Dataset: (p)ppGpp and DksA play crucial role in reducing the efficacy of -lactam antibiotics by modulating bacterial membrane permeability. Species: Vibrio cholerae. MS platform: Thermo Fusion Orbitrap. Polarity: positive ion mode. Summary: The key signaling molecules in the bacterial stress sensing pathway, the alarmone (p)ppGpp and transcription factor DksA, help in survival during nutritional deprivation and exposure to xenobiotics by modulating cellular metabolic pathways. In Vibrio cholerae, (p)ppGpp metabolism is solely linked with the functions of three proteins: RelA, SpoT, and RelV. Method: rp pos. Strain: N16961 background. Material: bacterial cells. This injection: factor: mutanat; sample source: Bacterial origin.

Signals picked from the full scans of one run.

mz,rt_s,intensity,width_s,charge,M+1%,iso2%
290.171,251,1.1e4,23,-,-,-
237.183,251,5.5e3,37,-,-,-
191.179,251,4.2e3,92,-,-,-
449.122,251,4.2e3,30,-,-,-
129.066,251,4.1e3,14,-,-,-
167.143,252,1.3e4,179,-,-,-
183.102,252,1.0e4,16,-,-,-
175.133,252,7.4e3,106,-,-,-
193.122,252,4.7e3,19,-,-,-
150.006,252,3.9e3,14,-,-,-
486.063,254,1.8e4,7,-,-,-
375.224,254,1.7e4,7,-,-,-
538.134,254,5.5e3,9,-,-,-
227.164,254,5.2e3,108,-,-,-
229.180,254,4.4e3,66,-,-,-
102.063,254,3.3e3,12,-,-,-
590.671,256,3.5e4,7,2,42,-
121.008,256,2.5e4,314,-,-,-
227.064,256,1.5e4,19,-,-,-
82.073,256,1.3e4,383,-,-,-
393.083,256,8.9e3,190,-,-,-
601.662,256,8.5e3,7,-,-,-
181.071,256,7.8e3,188,-,-,-
115.039,256,5.8e3,27,-,-,-
181.002,256,3.9e3,16,-,-,-
345.213,258,1.9e4,7,-,-,-
351.041,258,1.8e4,16,-,-,-
524.660,258,1.1e4,7,-,-,-
356.120,258,7.3e3,23,-,-,-
205.082,258,7.0e3,25,-,-,-
139.139,258,4.8e3,83,-,-,-
808.357,260,3.0e4,7,-,-,-
208.133,260,1.2e4,18,-,-,-
444.067,260,6.1e3,9,-,-,-
641.642,261,2.3e4,11,-,-,-
620.648,261,1.6e4,9,-,-,-
631.639,261,1.3e4,9,-,-,-
649.625,261,1.2e4,9,-,-,-
357.250,261,9.3e3,9,-,-,-
642.630,261,8.4e3,11,-,-,-
183.101,261,7.1e3,18,-,-,-
186.076,263,1.1e4,7,-,-,-
192.138,263,9.8e3,18,-,-,-
586.690,263,6.8e3,11,-,-,-
737.320,265,3.3e4,7,-,-,-
314.064,265,2.4e4,7,-,-,-
376.646,265,1.3e4,7,-,-,-
673.163,265,9.3e3,9,-,-,-
374.103,265,5.9e3,16,-,-,-
215.139,267,1.4e4,16,-,-,-
597.179,267,6.3e3,18,-,-,-
431.086,267,4.1e3,18,-,-,-
586.189,268,1.7e4,18,-,-,-
225.196,268,5.9e3,220,-,-,-
164.980,268,4.8e3,25,-,-,-
227.164,268,4.2e3,21,-,-,-
137.030,268,3.7e3,32,-,-,-
253.253,270,4.3e3,11,-,-,-
86.105,270,3.9e3,19,-,-,-
381.638,272,2.9e4,7,-,-,-
384.735,272,2.1e4,7,-,-,-
403.230,272,2.1e4,7,-,-,-
212.053,272,1.6e4,18,-,-,-
100.076,272,1.1e4,27,-,-,-
138.055,272,8.6e3,19,-,-,-
185.006,272,3.5e3,23,-,-,-
251.237,272,3.5e3,16,-,-,-
251.201,272,3.5e3,21,-,-,-
83.049,272,3.4e3,14,-,-,-
298.115,274,2.6e4,7,-,-,-
190.071,274,5.3e3,18,-,-,-
357.067,274,4.9e3,39,-,-,-
176.984,274,3.8e3,18,-,-,-
112.076,274,3.7e3,9,-,-,-
148.976,276,2.2e4,11,-,-,-
768.123,276,2.0e4,19,-,-,-
286.176,276,1.3e4,7,-,-,-
452.133,276,7.6e3,7,-,-,-
790.105,276,6.5e3,12,-,-,-
155.070,276,6.0e3,241,-,-,-
119.070,276,4.1e3,28,-,-,-
168.008,276,3.9e3,12,-,-,-
215.201,276,3.6e3,27,-,-,-
318.202,277,1.9e4,7,-,-,-
362.192,277,1.6e4,5,-,-,-
238.079,277,7.1e3,131,-,-,-
385.695,277,5.5e3,9,-,-,-
282.279,277,5.2e3,110,-,-,-
165.139,277,5.1e3,184,-,-,-
139.139,277,4.8e3,11,-,-,-
165.164,277,4.6e3,16,-,-,-
442.095,279,2.2e4,7,-,-,-
183.102,279,8.2e3,28,-,-,-
356.070,279,6.4e3,19,-,-,-
85.029,279,4.4e3,35,-,-,-
321.319,279,4.2e3,19,-,-,-
201.112,279,3.5e3,14,-,-,-
144.110,279,3.4e3,14,-,-,-
165.091,281,2.2e4,14,-,-,-
122.068,281,4.0e3,12,-,-,-
203.059,281,3.9e3,16,-,-,-
226.159,281,3.5e3,25,-,-,-
162.991,283,2.7e4,57,-,-,-
246.145,283,1.4e4,11,-,-,-
218.220,283,4.5e3,23,-,-,-
140.953,283,4.0e3,9,-,-,-
411.021,284,5.0e3,12,-,-,-
167.055,284,4.5e3,9,-,-,-
141.066,284,4.1e3,14,-,-,-
563.555,286,1.0e4,21,-,-,-
464.131,286,5.8e3,25,-,-,-
556.073,286,5.0e3,11,-,-,-
285.279,286,4.9e3,44,-,-,-
537.099,288,3.4e4,11,2,36,-
115.039,288,1.9e4,9,-,-,-
548.090,288,1.4e4,12,2,41,-
283.127,288,8.2e3,12,-,-,-
359.211,288,4.9e3,28,-,-,-
164.978,288,4.0e3,12,-,-,-
392.288,288,3.9e3,11,-,-,-
260.161,290,3.4e4,7,-,-,-
217.180,290,2.2e4,518,-,-,-
271.033,290,1.8e4,18,-,-,-
141.091,290,1.2e4,39,-,-,-
400.147,290,9.1e3,7,-,-,-
222.149,290,6.6e3,14,-,-,-
255.196,290,5.0e3,37,-,-,-
376.260,290,5.0e3,69,-,-,-
215.066,291,3.0e4,18,-,-,-
250.103,291,2.7e4,19,-,-,-
148.976,291,2.3e4,21,-,-,-
187.071,291,2.0e4,16,-,-,-
348.682,291,1.2e4,7,-,-,-
304.187,291,9.0e3,9,-,-,-
213.149,291,7.6e3,43,-,-,-
165.127,291,6.3e3,149,-,-,-
95.061,291,5.6e3,23,-,-,-
173.029,291,5.2e3,67,-,-,-
181.085,291,4.2e3,28,-,-,-
129.066,291,4.1e3,28,-,-,-
275.124,291,4.1e3,11,-,-,-
165.091,293,2.1e4,14,-,-,-
236.209,293,4.3e3,32,-,-,-
217.105,295,2.7e4,7,-,-,-
139.075,295,2.0e4,273,-,-,-
195.123,295,1.5e4,11,-,-,-
163.018,295,4.2e3,11,-,-,-
191.179,295,3.9e3,12,-,-,-
497.116,297,2.1e4,5,-,-,-
123.044,297,6.5e3,11,-,-,-
281.248,297,5.3e3,25,-,-,-
257.211,297,3.3e3,12,-,-,-
390.097,299,2.4e4,5,-,-,-
247.129,299,1.4e4,9,-,-,-
129.055,299,5.5e3,14,-,-,-
203.107,299,4.5e3,18,-,-,-
118.094,299,4.4e3,41,-,-,-
159.065,299,4.1e3,23,-,-,-
206.067,299,3.9e3,34,-,-,-
331.198,299,3.9e3,11,-,-,-
181.987,300,1.3e4,227,-,-,-
295.090,300,7.1e3,7,-,-,-
279.272,300,4.4e3,12,-,-,-
158.081,300,4.4e3,21,-,-,-
81.053,300,4.3e3,32,-,-,-
117.102,300,4.3e3,11,-,-,-
164.980,300,4.0e3,12,-,-,-
277.249,300,3.9e3,18,-,-,-
143.082,300,3.4e3,16,-,-,-
211.133,300,3.3e3,16,-,-,-
201.185,300,3.0e3,18,-,-,-
332.182,302,3.2e4,9,-,-,-
198.985,302,2.1e4,250,-,-,-
161.012,302,1.0e4,211,-,-,-
151.975,302,4.6e3,25,-,-,-
222.113,302,4.0e3,18,-,-,-
167.056,302,3.9e3,14,-,-,-
153.007,302,3.3e3,12,-,-,-
456.046,304,1.9e4,9,-,-,-
300.192,304,1.1e4,11,-,-,-
159.102,304,5.9e3,252,-,-,-
163.148,304,5.1e3,69,-,-,-
251.201,306,3.8e3,14,-,-,-
122.089,306,3.7e3,30,-,-,-
174.076,306,3.7e3,14,-,-,-
165.091,307,1.8e4,12,-,-,-
183.101,307,8.9e3,21,-,-,-
217.107,307,7.0e3,39,-,-,-
225.185,307,6.9e3,252,-,-,-
179.104,307,3.5e3,27,-,-,-
298.086,307,3.5e3,23,-,-,-
325.103,309,4.8e3,7,-,-,-
165.164,309,4.5e3,68,-,-,-
86.105,311,3.6e3,19,-,-,-
196.003,311,3.3e3,16,-,-,-
356.069,313,6.7e3,99,-,-,-
237.185,313,5.2e3,124,-,-,-
315.155,313,4.9e3,12,-,-,-
143.997,313,4.5e3,69,-,-,-
119.070,313,3.6e3,14,-,-,-
387.096,313,3.6e3,9,-,-,-
162.991,314,3.5e4,51,-,-,-
146.081,314,4.8e3,16,-,-,-
431.086,314,4.5e3,30,-,-,-
139.050,314,3.8e3,27,-,-,-
752.225,316,3.4e4,7,1,33,-
376.616,316,3.2e4,7,-,-,-
384.599,316,1.3e4,7,-,-,-
387.607,316,1.2e4,7,-,-,-
810.133,316,1.1e4,18,-,-,-
255.196,316,5.9e3,80,-,-,-
134.081,318,2.6e4,239,-,-,-
300.192,318,8.3e3,7,-,-,-
168.008,318,6.0e3,149,-,-,-
150.006,318,5.3e3,62,-,-,-
225.148,318,3.5e3,7,-,-,-
241.954,318,3.5e3,9,-,-,-
142.167,318,3.3e3,25,-,-,-
169.047,320,1.9e4,7,-,-,-
203.016,320,8.4e3,170,-,-,-
375.188,320,7.0e3,7,-,-,-
390.111,320,5.5e3,28,-,-,-
185.080,320,4.9e3,16,-,-,-
464.131,320,3.9e3,18,-,-,-
241.180,322,4.6e3,92,-,-,-
167.068,322,4.4e3,25,-,-,-
252.189,322,4.0e3,43,-,-,-
165.091,323,1.9e4,21,-,-,-
332.218,323,9.6e3,12,-,-,-
153.052,323,8.8e3,11,-,-,-
280.994,323,7.3e3,223,-,-,-
345.043,323,7.0e3,16,-,-,-
307.191,323,6.7e3,197,-,-,-
359.211,323,5.9e3,37,-,-,-
284.929,323,4.5e3,14,-,-,-
151.975,323,4.2e3,14,-,-,-
305.252,323,4.1e3,20,-,-,-
345.195,323,4.0e3,36,-,-,-
192.944,323,3.8e3,9,-,-,-
194.147,323,3.8e3,11,-,-,-
148.976,325,2.5e4,27,-,-,-
181.084,325,7.8e3,9,-,-,-
358.197,325,6.5e3,9,-,-,-
430.089,325,5.1e3,96,-,-,-
432.026,325,5.0e3,27,-,-,-
302.144,325,4.4e3,57,-,-,-
103.039,325,4.3e3,14,-,-,-
257.136,325,4.2e3,25,-,-,-
152.969,325,3.8e3,23,-,-,-
113.019,325,3.7e3,12,-,-,-
237.079,327,3.3e4,362,-,-,-
193.029,327,4.0e3,25,-,-,-
281.248,327,3.9e3,18,-,-,-
141.066,327,3.3e3,23,-,-,-
231.170,329,2.7e4,7,-,-,-
585.375,329,1.4e4,7,-,-,-
129.055,329,5.8e3,21,-,-,-
137.059,329,5.5e3,43,-,-,-
222.113,329,4.6e3,18,-,-,-
224.067,329,4.4e3,20,-,-,-
119.070,329,3.8e3,34,-,-,-
203.107,329,3.7e3,11,-,-,-
225.147,330,4.0e3,20,-,-,-
229.144,330,3.5e3,20,-,-,-
364.617,332,3.5e4,7,2,23,-
239.149,332,3.3e4,9,-,-,-
167.013,332,2.9e4,245,-,-,-
750.209,332,1.9e4,7,-,-,-
560.070,332,1.9e4,7,-,-,-
473.254,332,1.6e4,7,2,39,-
167.107,332,1.4e4,114,-,-,-
571.060,332,1.1e4,7,-,-,-
117.102,332,5.0e3,69,-,-,-
520.139,332,4.6e3,14,-,-,-
123.044,332,3.9e3,34,-,-,-
105.040,332,3.8e3,16,-,-,-
164.979,332,3.3e3,20,-,-,-
181.029,334,1.6e4,186,-,-,-
348.177,334,1.4e4,12,-,-,-
145.086,334,5.7e3,16,-,-,-
104.071,334,4.1e3,34,-,-,-
250.903,336,4.7e3,20,-,-,-
201.112,336,4.3e3,32,-,-,-
158.081,336,4.2e3,28,-,-,-
152.017,336,3.8e3,34,-,-,-
278.183,336,3.3e3,25,-,-,-
223.097,336,3.3e3,14,-,-,-
357.213,338,6.1e3,7,-,-,-
235.246,338,5.4e3,59,-,-,-
131.070,338,5.1e3,59,-,-,-
211.133,338,4.7e3,9,-,-,-
164.136,338,4.4e3,14,-,-,-
100.039,338,4.0e3,23,-,-,-
231.195,338,3.6e3,20,-,-,-
165.091,339,2.0e4,13,-,-,-
253.025,339,2.0e4,9,-,-,-
250.201,339,4.1e3,18,-,-,-
229.216,339,3.9e3,14,-,-,-
217.159,339,3.2e3,21,-,-,-
196.004,341,2.6e4,11,-,-,-
171.063,341,1.9e4,20,-,-,-
149.081,341,5.1e3,25,-,-,-
128.115,341,4.8e3,62,-,-,-
112.076,341,4.7e3,60,-,-,-
265.216,341,3.8e3,18,-,-,-
143.082,341,3.5e3,11,-,-,-
177.992,343,4.0e3,46,-,-,-
792.081,345,2.1e4,7,-,-,-
113.060,345,1.6e4,209,-,-,-
141.091,345,1.4e4,78,-,-,-
185.081,345,1.2e4,13,-,-,-
226.159,345,4.9e3,105,-,-,-
376.260,345,4.1e3,11,-,-,-
235.190,345,3.8e3,13,-,-,-
281.051,345,3.2e3,13,-,-,-
167.107,347,1.4e4,23,-,-,-
593.158,347,9.8e3,248,1,53,-
135.023,347,8.9e3,190,-,-,-
256.093,347,7.6e3,13,-,-,-
203.128,347,5.2e3,91,-,-,-
193.029,347,4.6e3,27,-,-,-
383.168,347,3.9e3,13,-,-,-
252.189,347,3.6e3,12,-,-,-
194.147,347,3.4e3,27,-,-,-
343.198,348,5.8e3,11,-,-,-
195.122,348,5.1e3,11,-,-,-
153.007,348,4.3e3,16,-,-,-
206.067,348,4.3e3,52,-,-,-
247.206,348,4.2e3,25,-,-,-
139.139,348,4.1e3,71,-,-,-
213.221,348,3.3e3,9,-,-,-
292.220,348,3.0e3,9,-,-,-
162.991,350,3.5e4,12,-,-,-
314.208,350,2.1e4,11,-,-,-
493.233,350,2.1e4,5,-,-,-
300.192,350,1.6e4,9,-,-,-
333.185,350,1.5e4,348,-,-,-
479.143,350,8.2e3,66,-,-,-
102.091,352,2.6e4,374,-,-,-
185.081,352,2.2e4,7,-,-,-
556.322,352,2.1e4,9,2,82,-
171.102,352,7.7e3,53,-,-,-
203.059,352,3.7e3,7,-,-,-
257.211,352,2.8e3,9,-,-,-
91.039,354,9.2e3,229,-,-,-
81.053,354,4.1e3,55,-,-,-
152.969,354,3.9e3,12,-,-,-
208.066,354,3.9e3,20,-,-,-
82.945,354,3.7e3,11,-,-,-
115.038,354,3.6e3,16,-,-,-
131.961,354,2.8e3,18,-,-,-
343.708,355,2.7e4,7,-,-,-
130.159,355,1.6e4,14,-,-,-
179.143,355,8.0e3,98,-,-,-
129.054,355,6.2e3,34,-,-,-
227.237,355,5.1e3,53,-,-,-
236.209,355,4.6e3,53,-,-,-
122.089,355,3.9e3,11,-,-,-
141.054,355,3.1e3,27,-,-,-
299.126,357,6.7e3,264,-,-,-
243.232,357,6.1e3,172,-,-,-
81.017,357,5.2e3,25,-,-,-
187.071,357,4.6e3,30,-,-,-
173.154,357,4.3e3,9,-,-,-
477.146,359,3.1e4,282,-,-,-
162.991,359,2.9e4,9,-,-,-
241.205,359,6.7e3,114,-,-,-
151.075,359,6.4e3,12,-,-,-
213.149,359,5.7e3,11,-,-,-
265.253,359,4.8e3,14,-,-,-
391.109,359,3.3e3,7,-,-,-
217.032,359,3.1e3,16,-,-,-
449.122,361,5.1e3,43,-,-,-
177.007,361,4.6e3,7,-,-,-
239.089,361,3.8e3,16,-,-,-
308.862,362,4.3e3,27,-,-,-
229.216,362,4.1e3,11,-,-,-
310.311,362,3.4e3,14,-,-,-
261.145,364,2.7e4,9,-,-,-
316.223,364,2.5e4,5,-,-,-
293.288,364,3.8e3,18,-,-,-
283.175,366,3.4e4,7,-,-,-
300.202,366,2.4e4,9,-,-,-
368.179,366,1.7e4,5,-,-,-
243.134,366,1.3e4,9,-,-,-
109.076,366,8.5e3,321,-,-,-
284.267,366,7.7e3,470,-,-,-
227.164,366,5.7e3,57,-,-,-
195.123,366,5.6e3,20,-,-,-
195.099,366,5.0e3,46,-,-,-
173.081,368,5.7e3,62,-,-,-
390.111,368,4.2e3,18,-,-,-
216.129,368,3.6e3,16,-,-,-
138.055,370,1.6e4,32,-,-,-
217.107,370,6.9e3,50,-,-,-
203.164,370,5.9e3,303,-,-,-
144.110,370,4.5e3,12,-,-,-
223.096,370,3.8e3,11,-,-,-
145.086,370,3.7e3,23,-,-,-
175.111,370,3.4e3,9,-,-,-
